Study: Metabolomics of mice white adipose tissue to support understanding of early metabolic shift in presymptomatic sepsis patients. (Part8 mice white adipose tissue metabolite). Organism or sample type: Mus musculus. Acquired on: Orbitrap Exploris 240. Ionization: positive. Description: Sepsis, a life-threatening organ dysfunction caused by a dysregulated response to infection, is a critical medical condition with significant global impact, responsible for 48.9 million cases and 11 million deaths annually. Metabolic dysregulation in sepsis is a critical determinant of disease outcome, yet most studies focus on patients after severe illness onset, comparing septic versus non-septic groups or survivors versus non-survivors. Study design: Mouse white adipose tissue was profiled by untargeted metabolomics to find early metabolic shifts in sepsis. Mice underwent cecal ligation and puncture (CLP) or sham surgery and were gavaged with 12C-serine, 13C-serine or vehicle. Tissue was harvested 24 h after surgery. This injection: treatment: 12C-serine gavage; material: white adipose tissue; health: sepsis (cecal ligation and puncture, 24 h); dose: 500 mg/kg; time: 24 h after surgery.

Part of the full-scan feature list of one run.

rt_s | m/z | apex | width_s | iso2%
65 | 180.904 | 2.7e5 | 2 | -
65 | 320.868 | 2.2e5 | 3 | -
65 | 156.042 | 1.9e5 | 3 | -
65 | 191.077 | 1.8e5 | 3 | -
65 | 283.019 | 1.7e5 | 4 | -
65 | 140.068 | 1.5e5 | 3 | -
65 | 168.919 | 1.3e5 | 4 | -
65 | 169.095 | 1.2e5 | 3 | -
65 | 84.911 | 1.1e5 | 4 | -
65 | 305.001 | 8.3e4 | 3 | -
65 | 253.910 | 7.1e4 | 3 | -
65 | 306.895 | 6.8e4 | 3 | -
65 | 185.115 | 6.3e4 | 4 | -
66 | 96.922 | 3.3e5 | 2 | -
66 | 120.966 | 1.3e5 | 3 | -
66 | 164.008 | 6.8e4 | 3 | -
67 | 82.945 | 2.8e5 | 3 | -
67 | 142.026 | 1.6e5 | 3 | -
67 | 275.053 | 9.5e4 | 4 | -
67 | 253.008 | 7.1e4 | 3 | -
67 | 219.027 | 5.2e5 | 3 | -
67 | 76.039 | 2.5e5 | 3 | -
67 | 243.026 | 9.2e4 | 4 | -
67 | 181.071 | 8.4e4 | 2 | -
67 | 98.984 | 7.8e4 | 4 | -
67 | 109.028 | 7.8e4 | 3 | -
67 | 97.028 | 6.0e4 | 3 | -
68 | 189.160 | 4.3e5 | 3 | -
68 | 170.092 | 4.1e5 | 3 | -
68 | 133.061 | 4.0e5 | 3 | -
68 | 148.004 | 3.6e5 | 3 | -
68 | 169.986 | 2.6e5 | 3 | -
68 | 134.045 | 2.5e5 | 3 | -
68 | 88.039 | 2.0e5 | 3 | -
68 | 108.011 | 1.5e5 | 3 | -
68 | 107.930 | 1.3e5 | 4 | -
68 | 87.055 | 1.1e5 | 2 | -
68 | 116.034 | 9.0e4 | 2 | -
68 | 161.128 | 6.7e4 | 3 | -
68 | 252.144 | 6.5e4 | 16 | -
69 | 308.938 | 5.9e5 | 3 | -
69 | 310.935 | 3.4e5 | 3 | -
69 | 346.912 | 2.8e5 | 3 | -
69 | 344.915 | 2.6e5 | 3 | -
69 | 113.000 | 2.4e5 | 3 | -
69 | 206.055 | 1.7e5 | 3 | -
69 | 196.968 | 1.6e5 | 3 | -
69 | 109.076 | 1.2e5 | 3 | -
69 | 251.037 | 7.8e4 | 3 | -
69 | 114.066 | 6.6e4 | 17 | -
69 | 167.091 | 5.8e4 | 14 | -
69 | 175.144 | 1.3e5 | 3 | -
69 | 216.063 | 5.3e4 | 3 | -
71 | 73.969 | 2.8e5 | 5 | -
71 | 101.071 | 1.9e5 | 3 | -
71 | 172.992 | 1.2e5 | 14 | -
71 | 148.097 | 6.6e4 | 16 | -
71 | 120.065 | 3.2e5 | 2 | -
72 | 69.045 | 3.7e5 | 14 | -
72 | 104.107 | 2.5e5 | 3 | -
72 | 74.060 | 2.4e5 | 6 | -
72 | 120.102 | 1.9e5 | 5 | -
72 | 132.066 | 1.6e5 | 3 | -
73 | 280.092 | 2.6e5 | 3 | -
73 | 76.076 | 1.8e5 | 3 | -
73 | 102.055 | 1.7e5 | 5 | -
73 | 357.027 | 1.3e5 | 3 | -
73 | 346.998 | 1.3e5 | 3 | -
73 | 348.006 | 8.0e4 | 2 | -
73 | 140.143 | 4.0e5 | 3 | -
73 | 135.081 | 2.9e5 | 3 | -
73 | 283.110 | 2.9e5 | 3 | -
73 | 170.092 | 2.5e5 | 3 | -
73 | 106.086 | 2.5e5 | 3 | -
73 | 104.071 | 2.0e5 | 3 | -
73 | 119.959 | 1.4e5 | 3 | -
73 | 107.086 | 1.2e5 | 3 | -
73 | 152.086 | 7.6e4 | 3 | -
73 | 358.035 | 6.8e4 | 3 | -
73 | 253.017 | 6.7e4 | 3 | -
73 | 97.028 | 6.5e4 | 5 | -
73 | 247.985 | 5.6e4 | 3 | -
74 | 86.060 | 5.7e5 | 3 | 9
74 | 224.094 | 3.6e5 | 3 | -
74 | 383.116 | 2.5e5 | 3 | -
74 | 219.027 | 2.3e5 | 4 | -
74 | 229.049 | 2.2e5 | 3 | -
74 | 145.050 | 2.0e5 | 5 | -
74 | 85.028 | 1.7e5 | 5 | -
74 | 103.087 | 1.6e5 | 3 | -
74 | 163.060 | 1.5e5 | 5 | -
74 | 280.995 | 1.1e5 | 4 | -
74 | 223.097 | 9.3e4 | 3 | -
74 | 247.059 | 8.9e4 | 3 | -
74 | 127.039 | 8.5e4 | 5 | -
74 | 242.104 | 8.3e4 | 3 | -
74 | 136.986 | 7.0e4 | 16 | -
74 | 308.900 | 6.1e4 | 15 | -
74 | 162.076 | 5.5e4 | 5 | -
75 | 160.097 | 9.3e4 | 5 | -
76 | 148.114 | 1.3e5 | 2 | -
76 | 90.091 | 1.0e5 | 3 | -
76 | 227.114 | 6.4e4 | 3 | -
76 | 175.988 | 5.9e4 | 16 | -
77 | 80.049 | 2.3e5 | 6 | -
77 | 150.112 | 1.7e5 | 3 | -
77 | 463.808 | 5.5e4 | 6 | -
78 | 119.959 | 1.6e5 | 6 | -
78 | 484.828 | 8.3e4 | 7 | -
78 | 159.076 | 5.4e5 | 3 | -
78 | 176.103 | 4.7e5 | 3 | -
78 | 241.130 | 2.1e5 | 3 | -
78 | 113.071 | 6.4e4 | 4 | -
78 | 252.897 | 6.2e4 | 12 | -
78 | 480.835 | 5.8e4 | 6 | -
79 | 462.825 | 1.9e5 | 6 | 18
79 | 118.061 | 7.6e4 | 3 | -
79 | 282.883 | 7.0e4 | 10 | -
79 | 400.800 | 7.0e4 | 6 | -
80 | 173.042 | 3.5e5 | 4 | -
80 | 168.087 | 1.6e5 | 4 | -
80 | 79.956 | 7.4e4 | 6 | -
80 | 150.076 | 7.4e4 | 3 | -
80 | 164.128 | 6.9e4 | 3 | -
80 | 133.050 | 5.9e4 | 3 | -
80 | 198.089 | 3.7e5 | 3 | -
80 | 204.087 | 3.3e5 | 3 | -
80 | 186.076 | 1.7e5 | 3 | -
80 | 138.055 | 8.2e4 | 3 | -
80 | 168.066 | 7.3e4 | 4 | -
81 | 246.181 | 6.2e5 | 3 | -
81 | 90.948 | 7.4e4 | 16 | -
81 | 136.953 | 6.3e4 | 16 | -
81 | 164.948 | 5.3e4 | 14 | -
82 | 193.088 | 4.1e5 | 2 | -
82 | 210.114 | 2.8e5 | 3 | -
82 | 118.943 | 1.8e5 | 30 | -
82 | 292.904 | 3.1e5 | 3 | -
82 | 241.022 | 2.8e5 | 3 | -
82 | 114.055 | 9.0e4 | 12 | -
82 | 75.969 | 7.6e4 | 30 | -
83 | 80.049 | 3.0e5 | 10 | -
83 | 66.116 | 2.8e5 | 3 | -
83 | 66.115 | 2.3e5 | 4 | -
83 | 72.937 | 1.2e5 | 25 | -
83 | 74.953 | 1.1e5 | 5 | -
84 | 85.028 | 2.9e5 | 5 | -
84 | 68.129 | 2.2e5 | 3 | -
84 | 102.091 | 1.5e5 | 5 | -
84 | 134.961 | 1.5e5 | 18 | -
84 | 72.961 | 1.3e5 | 4 | -
84 | 132.102 | 1.2e5 | 9 | -
84 | 88.076 | 3.8e5 | 14 | -
84 | 313.310 | 2.6e5 | 300 | -
84 | 140.070 | 1.1e5 | 5 | -
84 | 159.946 | 8.6e4 | 23 | -
85 | 73.969 | 4.2e5 | 29 | -
85 | 203.086 | 3.6e5 | 5 | -
86 | 114.091 | 2.3e5 | 12 | -
86 | 76.076 | 1.9e5 | 3 | -
86 | 257.247 | 1.7e5 | 307 | -
88 | 252.144 | 1.1e5 | 4 | -
88 | 145.134 | 7.5e4 | 245 | -
89 | 204.087 | 5.5e5 | 3 | -
89 | 186.076 | 2.8e5 | 4 | -
89 | 244.079 | 1.6e5 | 3 | -
89 | 144.066 | 1.2e5 | 55 | -
89 | 222.097 | 1.2e5 | 4 | -
89 | 168.066 | 1.1e5 | 4 | -
89 | 162.076 | 7.6e4 | 4 | -
89 | 126.055 | 6.3e4 | 6 | -
90 | 138.055 | 4.7e5 | 4 | -
90 | 173.042 | 8.9e4 | 3 | -
90 | 90.055 | 7.4e4 | 7 | -
91 | 80.049 | 2.8e5 | 6 | -
91 | 111.055 | 6.5e4 | 4 | -
92 | 165.076 | 6.3e4 | 6 | -
93 | 133.074 | 3.5e5 | 3 | -
93 | 489.115 | 2.9e5 | 2 | -
93 | 134.961 | 2.0e5 | 8 | -
93 | 112.051 | 1.5e5 | 3 | -
93 | 188.176 | 8.2e4 | 2 | -
93 | 232.002 | 6.3e4 | 3 | -
93 | 136.048 | 5.3e4 | 3 | -
93 | 162.956 | 5.6e5 | 3 | -
93 | 252.144 | 2.9e5 | 3 | -
93 | 163.940 | 2.2e5 | 3 | -
93 | 177.956 | 1.9e5 | 42 | -
93 | 172.992 | 1.9e5 | 28 | -
93 | 144.102 | 1.9e5 | 3 | -
93 | 119.959 | 1.8e5 | 26 | -
93 | 255.108 | 1.6e5 | 3 | -
93 | 87.044 | 1.6e5 | 3 | -
93 | 272.134 | 1.3e5 | 2 | -
93 | 93.055 | 1.2e5 | 3 | -
93 | 121.954 | 8.2e4 | 65 | -
93 | 83.060 | 7.6e4 | 10 | -
93 | 88.022 | 7.0e4 | 14 | -
93 | 94.065 | 6.8e4 | 3 | -
93 | 279.883 | 6.3e4 | 3 | -
93 | 384.150 | 5.5e4 | 3 | -
94 | 277.089 | 1.4e5 | 3 | -
95 | 215.016 | 2.2e5 | 3 | -
95 | 292.103 | 1.1e5 | 3 | -
95 | 260.197 | 1.0e5 | 3 | -
96 | 103.050 | 5.2e4 | 15 | -
97 | 186.106 | 2.8e5 | 3 | -
97 | 292.018 | 1.4e5 | 4 | -
97 | 294.016 | 6.1e4 | 4 | -
97 | 365.105 | 5.8e4 | 3 | -
99 | 90.091 | 5.7e4 | 22 | -
104 | 141.066 | 1.5e5 | 4 | -
105 | 203.150 | 3.4e5 | 3 | -
105 | 127.073 | 1.8e5 | 4 | -
107 | 462.825 | 1.9e5 | 37 | -
107 | 484.828 | 1.1e5 | 33 | -
107 | 480.836 | 7.2e4 | 31 | -
107 | 463.808 | 7.1e4 | 16 | -
107 | 485.811 | 6.0e4 | 32 | -
108 | 72.081 | 1.1e5 | 24 | -
108 | 400.800 | 8.6e4 | 40 | -
108 | 467.801 | 7.0e4 | 32 | -
108 | 418.811 | 6.3e4 | 30 | -
108 | 470.811 | 6.0e4 | 16 | -
108 | 464.722 | 5.4e4 | 31 | -
109 | 88.076 | 2.6e5 | 39 | -
109 | 119.959 | 1.8e5 | 7 | -
109 | 74.096 | 3.3e5 | 3 | -
109 | 123.055 | 1.2e5 | 196 | -
109 | 136.986 | 5.8e4 | 194 | -
109 | 255.098 | 5.5e4 | 3 | -
111 | 431.818 | 1.0e5 | 25 | -
112 | 159.013 | 1.3e5 | 37 | -
112 | 667.229 | 8.0e4 | 2 | -
112 | 122.071 | 5.5e4 | 3 | -
113 | 265.112 | 2.8e5 | 3 | -
113 | 173.165 | 2.1e5 | 3 | -
114 | 140.143 | 3.7e5 | 3 | -
114 | 167.091 | 3.7e5 | 20 | -
114 | 325.043 | 1.2e5 | 3 | -
114 | 395.411 | 1.2e5 | 3 | -
114 | 295.892 | 5.6e4 | 24 | -
115 | 114.091 | 2.5e5 | 9 | -
115 | 173.961 | 5.8e4 | 37 | -
116 | 74.096 | 3.1e5 | 131 | -
116 | 116.071 | 3.0e5 | 3 | -
116 | 130.050 | 2.6e5 | 3 | -
116 | 216.098 | 2.1e5 | 3 | -
116 | 119.959 | 1.5e5 | 128 | -
116 | 84.056 | 7.1e4 | 3 | -
116 | 132.958 | 3.0e5 | 39 | -
117 | 146.118 | 1.3e5 | 18 | -
117 | 76.039 | 5.6e4 | 4 | -
118 | 180.087 | 2.3e5 | 4 | -
118 | 145.050 | 2.2e5 | 4 | -
118 | 85.028 | 1.1e5 | 4 | -
118 | 163.060 | 1.0e5 | 4 | -
118 | 104.963 | 7.2e4 | 58 | -
121 | 150.969 | 1.6e5 | 59 | -
121 | 114.066 | 6.8e4 | 141 | -
121 | 229.227 | 6.4e4 | 4 | -
126 | 190.964 | 1.7e5 | 4 | -
126 | 189.073 | 1.7e5 | 18 | -
126 | 308.899 | 1.2e5 | 6 | -
129 | 101.060 | 1.1e5 | 5 | -
130 | 176.984 | 1.8e5 | 5 | -
134 | 141.959 | 1.8e5 | 7 | -
134 | 159.969 | 8.2e4 | 7 | -
134 | 113.964 | 6.7e4 | 7 | -
135 | 185.185 | 8.8e4 | 6 | -
137 | 431.818 | 5.6e4 | 38 | -
140 | 150.058 | 2.2e5 | 5 | -
140 | 133.032 | 7.1e4 | 5 | -
142 | 79.956 | 1.4e5 | 142 | -
144 | 88.076 | 2.3e5 | 5 | -
147 | 81.954 | 6.3e4 | 141 | -
148 | 462.825 | 1.5e5 | 112 | -
148 | 145.050 | 1.5e5 | 4 | -
148 | 85.028 | 1.3e5 | 4 | -
149 | 308.091 | 5.3e4 | 5 | -
151 | 192.159 | 6.5e4 | 5 | -
155 | 74.060 | 1.1e5 | 95 | -
156 | 102.055 | 5.8e4 | 91 | -
157 | 130.050 | 3.0e5 | 5 | -
160 | 86.096 | 2.5e5 | 6 | -
161 | 116.071 | 2.1e5 | 7 | -
164 | 480.836 | 5.4e4 | 112 | -
169 | 124.039 | 3.0e5 | 5 | -
169 | 88.076 | 2.5e5 | 42 | -
170 | 146.092 | 1.0e5 | 5 | -
176 | 192.159 | 1.2e5 | 5 | -
176 | 135.969 | 4.4e5 | 126 | -
176 | 107.974 | 5.6e4 | 91 | -
178 | 96.982 | 7.0e4 | 141 | -
193 | 88.076 | 2.4e5 | 19 | -
197 | 484.828 | 1.3e5 | 111 | -
197 | 363.790 | 6.3e4 | 112 | -
200 | 139.050 | 1.7e5 | 6 | -
200 | 244.093 | 4.1e5 | 5 | -
207 | 176.972 | 2.3e5 | 200 | -
207 | 467.801 | 7.1e4 | 111 | -
209 | 282.883 | 1.4e5 | 114 | -
214 | 107.070 | 2.5e5 | 6 | -
214 | 89.060 | 1.6e5 | 8 | -
214 | 124.097 | 6.2e4 | 5 | -
215 | 281.899 | 1.0e5 | 112 | -
216 | 90.948 | 8.6e4 | 131 | -
216 | 137.970 | 8.0e4 | 168 | -
216 | 470.812 | 6.3e4 | 108 | -
221 | 136.062 | 2.1e5 | 6 | -
223 | 164.948 | 6.4e4 | 128 | -
225 | 485.811 | 6.2e4 | 108 | -
226 | 186.058 | 8.1e4 | 7 | -
226 | 136.953 | 7.8e4 | 111 | -
226 | 87.968 | 5.4e4 | 143 | -
227 | 264.873 | 3.4e5 | 114 | -
227 | 263.889 | 3.0e5 | 115 | -
227 | 464.722 | 6.7e4 | 110 | -
227 | 246.862 | 6.1e4 | 115 | -
227 | 336.803 | 6.1e4 | 112 | -
227 | 265.889 | 6.0e4 | 113 | -
227 | 381.800 | 5.6e4 | 113 | -
230 | 132.102 | 1.9e5 | 6 | -
230 | 86.096 | 1.8e5 | 7 | -
231 | 99.080 | 6.4e4 | 6 | -
232 | 114.091 | 2.3e5 | 116 | -
233 | 134.961 | 9.0e4 | 119 | -
234 | 88.076 | 2.4e5 | 29 | -
234 | 318.792 | 8.2e4 | 113 | -
239 | 88.076 | 2.1e5 | 8 | -
239 | 115.963 | 1.1e5 | 230 | -
240 | 97.162 | 3.0e5 | 2 | -
241 | 360.025 | 8.0e4 | 7 | 16
241 | 359.041 | 7.4e4 | 7 | -
241 | 477.391 | 2.8e5 | 4 | -
241 | 478.398 | 1.6e5 | 3 | -
241 | 337.241 | 1.6e5 | 4 | -
241 | 382.239 | 1.3e5 | 5 | -
241 | 532.317 | 1.2e5 | 3 | -
241 | 618.548 | 1.0e5 | 3 | -
241 | 164.147 | 1.0e5 | 5 | -
241 | 287.087 | 9.3e4 | 5 | -
241 | 813.624 | 8.2e4 | 3 | -
241 | 504.855 | 5.8e4 | 3 | -
241 | 259.092 | 5.4e4 | 5 | -
242 | 383.247 | 1.4e5 | 5 | -
242 | 476.384 | 1.1e5 | 4 | -
242 | 531.815 | 7.4e4 | 4 | -
242 | 143.162 | 6.6e4 | 5 | -
242 | 283.093 | 5.8e4 | 5 | -
242 | 483.172 | 5.5e4 | 5 | -
242 | 531.314 | 5.3e4 | 4 | -
243 | 241.083 | 1.3e5 | 5 | -
243 | 73.969 | 2.8e5 | 8 | -
243 | 94.147 | 1.8e5 | 6 | -
244 | 140.152 | 3.2e5 | 6 | -
247 | 252.144 | 1.0e5 | 17 | -
247 | 168.066 | 9.5e4 | 10 | -
247 | 150.055 | 8.9e4 | 9 | -
249 | 114.091 | 2.4e5 | 10 | -
249 | 163.940 | 1.0e5 | 120 | -
249 | 96.982 | 5.4e4 | 10 | -
250 | 79.956 | 9.8e4 | 12 | -
251 | 86.096 | 3.3e5 | 6 | -
251 | 162.956 | 2.6e5 | 120 | -
252 | 132.102 | 4.7e5 | 5 | -
252 | 84.044 | 1.8e5 | 14 | -
252 | 484.828 | 1.3e5 | 11 | -
252 | 462.825 | 1.2e5 | 11 | -
252 | 90.971 | 1.1e5 | 145 | -
252 | 322.879 | 8.3e4 | 131 | -
252 | 252.897 | 8.1e4 | 125 | -
252 | 485.811 | 7.4e4 | 9 | -
253 | 470.812 | 8.1e4 | 9 | -
253 | 467.801 | 7.6e4 | 11 | -
254 | 198.209 | 5.9e4 | 3 | -
254 | 363.790 | 7.3e4 | 27 | -
255 | 239.113 | 1.3e5 | 3 | -
255 | 261.094 | 1.2e5 | 3 | -
255 | 103.050 | 8.3e4 | 17 | -
255 | 381.800 | 5.7e4 | 83 | -
256 | 73.969 | 3.2e5 | 29 | -
256 | 118.966 | 1.7e5 | 48 | -
256 | 254.139 | 1.1e5 | 5 | -
256 | 256.139 | 1.1e5 | 3 | -
256 | 217.992 | 1.1e5 | 5 | -
257 | 335.006 | 5.0e5 | 3 | 42
257 | 273.084 | 2.9e5 | 3 | -
257 | 138.043 | 2.8e5 | 4 | -
257 | 88.076 | 2.6e5 | 15 | -
257 | 175.002 | 1.7e5 | 4 | -
258 | 216.978 | 7.7e4 | 5 | -
258 | 215.994 | 2.4e5 | 5 | -
258 | 225.126 | 1.0e5 | 6 | -
259 | 119.959 | 1.7e5 | 30 | -
259 | 295.891 | 6.5e4 | 80 | -
260 | 181.026 | 3.9e5 | 3 | -
260 | 198.053 | 7.0e4 | 3 | -
262 | 189.073 | 5.2e5 | 10 | -
263 | 152.107 | 4.8e5 | 7 | -
